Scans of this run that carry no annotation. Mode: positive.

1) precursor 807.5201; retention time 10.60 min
Large [33-100%]	807.5247, 87.0442
Medium [8-33%]	805.5240, 803.5406, 751.5463, 747.4838, 739.5502, 689.6395, 659.5218, 639.4861, 627.5284, 579.8779, 544.2588, 538.2513, 474.2965, 367.1714, 349.1586, 335.1682, 312.1187, 311.1103, 278.2346, 251.1579, 233.1677, 229.0029, 227.2075, 226.0733, 207.1776, 203.1239, 197.1141, 184.0723, 168.0426, 165.1588, 146.9796, 137.0543, 130.1708, 104.1038

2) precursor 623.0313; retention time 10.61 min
Large [33-100%]	623.0324, 621.4803, 621.4263, 620.6079, 620.3662, 619.4401, 604.5983, 265.2715, 264.2671, 264.2176
Medium [8-33%]	620.4363, 619.4081, 605.6048, 604.0639, 586.6016, 567.3549, 545.2145, 541.0137, 539.9988, 538.4820, 511.2448, 477.9898, 447.2804, 433.2745, 387.3336, 340.3889, 338.1225, 282.2823, 267.1953, 258.0885, 253.0706, 239.2402, 225.2253, 114.1199, 99.0436, 93.0691

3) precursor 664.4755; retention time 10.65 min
Large [33-100%]	664.4744, 265.2747, 264.2707, 252.2682
Medium [8-33%]	618.6290, 553.3372, 552.4279, 552.3524, 551.3208, 549.3300, 495.2559, 492.3338, 440.2232, 440.1870, 439.1979, 394.2378, 336.2169, 333.1841, 333.1588, 306.1368, 291.2179, 289.2267, 278.2863, 264.3339, 255.3144, 253.2667, 252.2964, 249.1081, 232.1269, 188.0746, 165.0923, 142.9196, 131.0818, 124.0861, 104.9472, 86.1014

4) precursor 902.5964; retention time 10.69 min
Large [33-100%]	902.5914, 900.5758
Medium [8-33%]	899.9367, 899.6069, 863.5953, 859.4293, 843.5628, 821.2897, 786.5391, 782.5692, 738.5615, 737.0029, 734.5775, 734.4579, 675.5103, 657.5690, 642.6226, 620.2950, 617.5134, 565.2196, 564.2360, 549.4939, 543.9489, 525.8950, 516.3024, 423.2052, 407.2024, 399.2391, 388.1836, 383.8796, 361.1728, 323.2529, 200.1204, 184.0672, 117.8989, 115.0776

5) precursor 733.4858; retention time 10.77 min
Large [33-100%]	733.4945, 184.0732
Medium [8-33%]	731.5739, 731.5251, 731.4852, 730.5441, 730.4846, 693.5244, 680.9656, 675.5970, 615.5004, 591.5377, 575.4995, 563.4761, 535.3129, 531.4245, 492.1283, 457.0869, 445.7513, 433.2359, 429.2800, 416.2082, 389.2804, 326.2180, 286.1820, 256.1695, 235.1560, 231.1557, 215.1643, 206.1409, 177.1111, 165.1025, 157.1211, 115.0774, 90.1052, 87.0428

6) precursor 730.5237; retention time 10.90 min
Large [33-100%]	730.5218, 184.0734
Medium [8-33%]	727.9713, 618.3941, 589.5139, 336.1448
Small [0-8%]	728.5020, 727.4444, 686.4418, 666.5166, 642.5265, 592.5264, 585.5021, 563.4814, 562.3576, 427.2536, 390.2030, 378.1678, 312.2293, 297.1198, 265.1492, 263.0913, 261.8386, 257.1072, 242.1424, 239.1574, 233.1701, 233.1185, 185.0717, 180.1347, 157.1240, 121.1061, 118.0953, 87.0486, 86.0997, 80.8801

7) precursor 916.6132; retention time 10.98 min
Large [33-100%]	916.6144, 914.5917, 378.1918
Medium [8-33%]	912.7533, 912.6318, 898.8496, 856.5966, 855.5911, 853.6387, 838.6166, 834.6550, 822.6099, 748.5056, 688.6061, 675.3692, 649.4875, 636.1120, 589.4905, 495.2860, 379.1922, 377.1897, 369.2138, 360.1791, 347.1220, 337.1251, 336.2096, 332.1832, 320.1570, 307.1983, 281.1198, 252.1320, 216.9173, 215.1584, 139.1120, 117.0949, 113.0563

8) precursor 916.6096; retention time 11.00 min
Large [33-100%]	916.6140
Medium [8-33%]	914.7388, 914.6714, 914.5805, 913.7512, 913.6797, 913.6130, 858.6270, 856.6064, 854.6096, 781.5618, 768.5512, 751.4046, 665.4773, 612.4029, 576.2408, 573.4014, 490.3044, 485.3388, 464.3103, 461.2997, 439.1949, 383.1588, 378.1887, 342.1552, 298.1792, 293.1751, 244.0234, 243.1826, 243.0648, 230.1413, 226.9499, 203.1346, 184.8877, 131.0318, 101.0637

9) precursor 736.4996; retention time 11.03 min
Large [33-100%]	184.0726
Medium [8-33%]	736.5060, 734.4996, 733.4871, 623.3798, 257.1018, 239.0909, 237.0766
Small [0-8%]	696.5535, 677.4945, 617.5201, 615.4833, 600.9897, 575.4775, 567.3306, 455.8849, 449.2162, 433.0096, 368.2750, 362.2913, 358.0848, 308.1517, 276.2684, 251.0917, 223.1804, 219.0835, 194.0893, 193.0887, 185.1148, 185.0747, 164.0081, 151.1454, 140.9044, 123.0497, 121.0994, 96.0905

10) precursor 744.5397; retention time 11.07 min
Large [33-100%]	744.5383
Medium [8-33%]	632.4190, 603.5292, 600.5079, 334.1575, 308.1530, 251.0871, 194.9989
Small [0-8%]	636.3900, 633.4142, 630.8097, 630.5601, 605.5500, 603.4944, 570.4201, 553.3912, 514.3841, 446.3185, 391.2795, 390.2043, 370.2732, 364.0380, 337.2826, 334.1866, 316.1934, 313.2579, 310.2969, 290.1335, 260.1653, 223.0966, 222.1155, 215.1471, 195.1794, 149.1288, 135.1158, 86.0996

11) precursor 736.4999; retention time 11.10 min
Large [33-100%]	239.0899, 184.0732
Medium [8-33%]	736.5042, 734.5476, 733.9893, 733.5325, 699.4125, 689.4587, 677.4202, 621.3945, 617.5897, 611.4793, 599.5084, 576.4993, 568.3477, 540.4172, 339.2278, 326.1575, 309.1531, 308.1464, 306.1377, 280.1581, 258.1071, 257.0966, 242.8483, 238.0675, 233.1459, 223.0976, 185.0772, 174.0481, 164.0117, 124.9980, 120.9640, 118.0824, 95.0859, 92.9408

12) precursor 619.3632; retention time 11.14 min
Large [33-100%]	619.3668, 617.5660, 617.4877, 574.3721, 559.5057, 540.0023, 264.2657, 257.1474, 170.9854
Medium [8-33%]	617.4492, 617.3256, 616.5696, 616.4338, 602.6189, 559.0157, 515.4260, 455.9786, 446.1504, 435.9643, 415.9847, 393.9579, 380.3090, 372.9463, 370.3611, 369.2105, 363.2684, 360.0136, 352.0023, 331.9590, 287.1144, 233.1639, 195.0961, 129.0529, 125.9933, 115.0775, 112.0715

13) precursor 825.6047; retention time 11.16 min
Large [33-100%]	825.5945, 588.5183, 352.1735, 334.1638, 332.1508, 316.1607, 288.1607
Medium [8-33%]	822.5377, 768.5386, 762.6115, 747.5831, 734.4573, 719.0027, 671.6094, 662.4556, 649.4986, 618.5579, 610.4126, 486.3526, 477.3197, 464.2996, 445.3488, 412.2154, 395.2373, 394.1940, 371.1955, 367.1699, 353.1832, 345.2030, 335.1684, 277.1075, 270.1508, 263.2361, 260.2134, 260.1732, 243.1580

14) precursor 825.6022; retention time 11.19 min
Large [33-100%]	825.5983, 477.3169, 352.1778, 334.1678
Medium [8-33%]	823.5391, 811.5892, 781.5748, 770.5525, 687.6337, 667.9016, 659.6254, 658.4250, 653.4453, 649.5150, 571.1857, 539.5401, 490.9925, 486.3569, 464.3130, 464.2969, 446.7056, 370.1775, 343.2011, 335.1836, 332.1532, 329.3246, 324.2937, 317.2339, 290.1951, 289.2510, 281.2508, 267.7324, 264.2763, 243.1367, 184.0809, 125.9802

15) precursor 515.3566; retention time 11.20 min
Large [33-100%]	515.3512
Medium [8-33%]	513.5182, 513.4385, 512.7541, 512.5070, 469.3062, 386.1304, 369.3563, 354.8131, 336.8159, 334.3434, 318.7901, 301.8160, 283.2645, 280.1849, 277.1420, 269.2469, 256.2656, 196.1223, 147.1186
Small [0-8%]	513.3259, 501.5137, 481.1405, 471.3281, 457.1432, 439.3126, 401.2756, 214.1514

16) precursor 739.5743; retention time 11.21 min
Large [33-100%]	326.1573, 308.1481, 306.1299
Medium [8-33%]	739.5704, 736.5150, 736.4755, 735.4509, 702.6278, 684.5150, 630.3986, 617.4865, 615.4978, 600.4991, 573.6158, 498.2826, 497.2804, 480.9312, 389.2224, 376.1955, 327.1637, 318.1941, 310.1591, 309.1530, 307.1374, 290.1950, 290.1446, 269.1006, 262.1446, 246.1439, 244.1442, 235.1720, 233.1340, 184.0743, 164.0111, 115.1396, 47.9557

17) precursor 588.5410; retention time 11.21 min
Large [33-100%]	588.5427, 560.9467, 262.2539
Medium [8-33%]	586.6301, 585.7001, 585.5317, 576.3853, 573.3873, 568.6135, 561.5822, 546.4045, 512.4390, 510.8474, 501.3490, 477.3372, 473.3326, 409.4561, 389.3553, 371.2344, 353.3169, 341.1933, 307.1922, 304.9804, 295.1874, 292.3051, 280.2614, 264.2666, 236.1698, 235.2024, 233.0733, 217.1083, 216.1808, 191.1076, 169.0857, 165.0135, 163.0912

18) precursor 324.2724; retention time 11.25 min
Large [33-100%]	324.2704
Medium [8-33%]	282.3148, 280.3044, 280.1513, 266.1925, 263.1591, 196.1109, 170.0510, 158.9618, 100.0214, 99.0143, 98.0039, 85.0112
Small [0-8%]	280.0881, 226.7406, 178.0305, 114.0181, 112.0190, 71.0228

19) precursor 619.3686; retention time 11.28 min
Large [33-100%]	619.3663, 617.4969, 264.2671, 262.2527
Medium [8-33%]	617.5656, 616.3902, 615.8672, 604.6417, 586.4459, 583.8877, 579.4387, 573.3729, 559.5288, 548.5020, 540.0011, 520.5798, 511.4359, 495.9955, 479.0323, 477.9865, 469.9264, 457.9680, 423.3485, 401.2874, 353.9411, 351.9692, 336.3308, 336.2932, 313.2808, 288.1599, 282.2855, 259.2015, 252.2716, 156.0755, 125.0959, 119.0869

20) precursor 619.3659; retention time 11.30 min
Large [33-100%]	619.3643, 540.0152, 477.9853, 264.2652, 262.2496
Medium [8-33%]	617.5605, 617.4663, 616.4921, 597.2585, 573.3646, 571.4796, 560.5080, 511.0624, 488.3526, 476.3860, 476.0070, 455.9966, 415.1428, 393.9714, 389.3083, 348.2866, 336.9396, 334.3503, 333.9490, 333.1990, 304.3659, 295.2178, 263.2526, 263.0494, 250.2477, 212.1371, 211.2058, 192.0484, 157.0827, 126.0849, 87.0485

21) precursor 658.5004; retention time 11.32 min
Large [33-100%]	658.4979, 656.4863
Medium [8-33%]	575.2632, 546.3759, 545.3610, 544.3535, 490.3221, 489.3499, 489.3103, 434.2539, 432.2363, 225.0747, 193.0882, 167.0315
Small [0-8%]	656.6180, 601.4422, 588.5283, 564.4583, 558.3730, 547.3887, 534.2834, 477.3161, 457.2783, 450.9117, 437.2200, 433.4194, 417.3040, 390.2852, 388.3907, 373.2357, 360.3342, 334.2519, 332.2125, 207.0708, 177.0821, 127.1495

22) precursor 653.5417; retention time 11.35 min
Large [33-100%]	544.3635, 264.1244, 262.1042, 150.0869
Medium [8-33%]	651.6031, 650.4634, 649.9144, 588.5319, 545.3622, 467.3373, 441.2516, 433.2465, 432.2387, 375.2549, 370.2377, 323.2917, 302.1090, 284.2956, 280.1169, 266.2801, 265.2812, 265.1287, 264.2663, 264.1711, 263.1043, 238.1441, 237.2186, 234.1212, 225.0741, 197.0811, 193.0884, 190.1194, 190.0893, 178.8484, 168.0995, 163.1126

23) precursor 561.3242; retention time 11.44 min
Large [33-100%]	561.3271, 559.5169
Medium [8-33%]	559.4564, 559.3897, 559.3284, 558.4847, 558.4107, 547.5753, 533.3834, 517.3222, 516.3696, 515.3121, 503.4557, 487.1889, 479.1274, 460.4423, 457.2629, 449.2869, 415.2276, 379.4444, 378.3300, 337.2935, 337.2241, 337.1511, 311.1133, 310.3144, 309.3312, 301.1353, 264.2694, 262.2665, 260.1685, 243.1146, 211.0584, 183.0679, 175.1433, 164.0800

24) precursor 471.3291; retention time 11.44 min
Large [33-100%]	471.3282
Medium [8-33%]	469.3878, 468.3672, 468.2596, 466.9615, 425.3298, 409.2503, 353.1109, 287.1727, 242.2228, 225.1121, 218.2048, 211.0180, 208.8952, 169.0802, 132.1035, 104.9799
Small [0-8%]	469.3098, 468.6791, 454.2484, 343.2336, 342.2106, 220.0321

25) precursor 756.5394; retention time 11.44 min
Large [33-100%]	756.5358, 184.0728
Medium [8-33%]	754.6101, 753.5767, 718.4166, 711.3922, 698.4827, 697.4786, 692.5411, 688.5999, 646.4423, 641.5186, 617.6633, 616.5621, 614.5746, 600.3228, 585.8002, 578.5196, 574.4868, 573.4775, 504.4151, 493.1169, 456.2164, 385.2865, 325.0166, 320.1495, 301.1801, 291.1028, 256.1347, 237.1419, 211.1566, 195.0072, 164.0141, 161.0866, 146.9834, 104.9025

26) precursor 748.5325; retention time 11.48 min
Large [33-100%]	748.5328, 688.5128
Medium [8-33%]	746.7650, 744.5377, 710.7547, 704.3936, 703.3990, 702.4047, 689.5160, 683.4225, 669.4193, 666.5320, 620.3611, 619.3529, 606.5566, 605.5659, 576.3835, 559.2477, 548.8557, 465.3010, 451.4274, 443.2751, 423.6920, 416.3021, 313.2209, 312.1558, 288.1936, 265.2594, 252.1011, 246.0963, 189.0767, 184.0721, 183.0865, 135.1136, 126.1407, 123.0455

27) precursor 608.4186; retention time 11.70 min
Large [33-100%]	608.4150
Medium [8-33%]	606.5435, 605.6039, 605.5298, 605.4109, 605.3006, 604.6992, 591.5424, 590.5823, 568.9727, 563.5628, 499.5203, 403.3042, 353.3050, 351.3200, 329.1976, 311.2990, 309.3205, 270.2813, 264.2740, 250.2514, 234.1240, 124.0861, 87.0428
Small [0-8%]	606.3868, 605.6381, 605.5390, 589.5483, 418.3441, 359.2143, 355.0595, 340.3522, 265.2598

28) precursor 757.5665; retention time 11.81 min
Large [33-100%]	757.5677, 184.0720
Medium [8-33%]	577.4106, 515.3716, 371.2299, 355.0712, 299.0620, 223.0647, 221.0859, 149.0424
Small [0-8%]	755.6898, 753.5205, 696.5065, 649.4173, 615.4765, 521.0325, 453.2363, 432.2945, 430.0820, 415.2720, 373.0719, 371.1150, 356.0753, 344.9697, 312.1870, 307.2591, 269.1355, 264.1788, 264.0948, 185.0862, 184.1128, 170.1338, 162.0391, 157.1210, 152.1099, 146.9881

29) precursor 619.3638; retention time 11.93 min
Large [33-100%]	619.3655
Medium [8-33%]	617.3413, 616.5804, 615.9937, 571.4166, 563.1784, 558.0482, 541.0052, 540.0740, 540.0269, 539.9940, 496.0338, 480.9820, 478.9744, 477.9873, 435.9677, 415.9678, 401.2425, 363.1731, 359.0708, 357.0584, 352.0055, 331.2599, 282.2809, 267.9364, 264.2708, 262.8362, 230.0657, 203.9938, 186.1221, 183.0945, 181.2031, 181.0827, 179.0714, 137.0797, 118.0951

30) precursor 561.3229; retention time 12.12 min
Large [33-100%]	561.3267, 559.5149, 559.3760
Medium [8-33%]	559.4420, 558.5695, 558.4426, 517.2318, 515.3202, 514.5093, 513.1891, 512.3878, 457.3201, 452.7491, 443.1316, 415.2228, 379.2075, 375.1693, 352.3188, 339.1646, 331.9222, 327.2309, 311.2881, 310.3138, 308.3001, 308.2129, 299.3058, 289.1824, 283.1398, 280.2672, 200.9672, 193.9618, 183.0595, 135.0069, 117.9590, 98.9248, 80.9515

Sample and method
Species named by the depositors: Homo sapiens
MS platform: maXis
Study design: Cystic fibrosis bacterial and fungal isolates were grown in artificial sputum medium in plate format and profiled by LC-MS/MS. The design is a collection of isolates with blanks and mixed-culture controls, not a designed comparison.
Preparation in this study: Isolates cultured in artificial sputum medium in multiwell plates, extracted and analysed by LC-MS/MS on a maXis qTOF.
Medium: artificial sputum medium
Material: culture
Data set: CF Strains ASM Media
Repository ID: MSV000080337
